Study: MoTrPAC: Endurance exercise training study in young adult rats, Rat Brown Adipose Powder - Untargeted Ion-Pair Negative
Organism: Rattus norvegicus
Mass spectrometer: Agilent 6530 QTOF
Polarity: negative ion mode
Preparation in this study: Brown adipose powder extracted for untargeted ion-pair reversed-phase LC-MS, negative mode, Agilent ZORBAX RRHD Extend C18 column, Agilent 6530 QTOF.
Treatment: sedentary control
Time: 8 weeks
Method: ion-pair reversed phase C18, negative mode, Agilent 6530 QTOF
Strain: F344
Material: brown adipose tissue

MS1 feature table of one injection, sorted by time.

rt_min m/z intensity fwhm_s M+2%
1.28 432.129 5.7e3 5 -
1.28 111.948 5.1e3 7 -
1.28 983.238 4.5e3 4 -
1.28 503.048 4.4e3 6 -
1.28 748.215 3.8e3 6 -
1.28 956.201 3.4e3 4 -
1.28 394.104 2.9e3 8 -
1.29 491.116 7.8e3 4 -
1.29 299.103 5.8e3 4 -
1.29 1140.265 4.1e3 5 -
1.31 622.185 1.4e4 4 -
1.31 1018.288 1.0e4 4 -
1.31 747.199 9.1e3 4 -
1.31 889.219 7.6e3 4 -
1.31 595.148 5.9e3 4 -
1.31 1149.351 5.5e3 3 -
1.31 993.309 5.2e3 6 -
1.31 365.109 3.0e3 6 -
1.31 304.072 2.8e3 7 -
1.33 767.246 1.3e4 3 -
1.33 387.165 1.2e4 4 -
1.33 367.106 1.1e4 3 -
1.33 427.128 1.0e4 3 -
1.33 831.256 8.7e3 5 -
1.33 768.261 7.8e3 4 -
1.33 174.089 3.9e3 6 -
1.33 334.082 3.2e3 4 -
1.33 361.092 3.1e3 5 -
1.33 605.198 2.9e3 5 -
1.33 508.152 2.8e3 5 -
1.34 345.098 1.3e4 4 -
1.34 397.116 1.2e4 4 -
1.34 118.051 1.1e4 4 -
1.34 108.013 9.6e3 5 -
1.34 675.258 9.6e3 4 -
1.34 1045.010 9.1e3 4 -
1.34 454.138 9.0e3 5 -
1.34 839.291 5.3e3 4 -
1.34 166.029 4.0e3 4 -
1.34 396.119 2.8e3 4 -
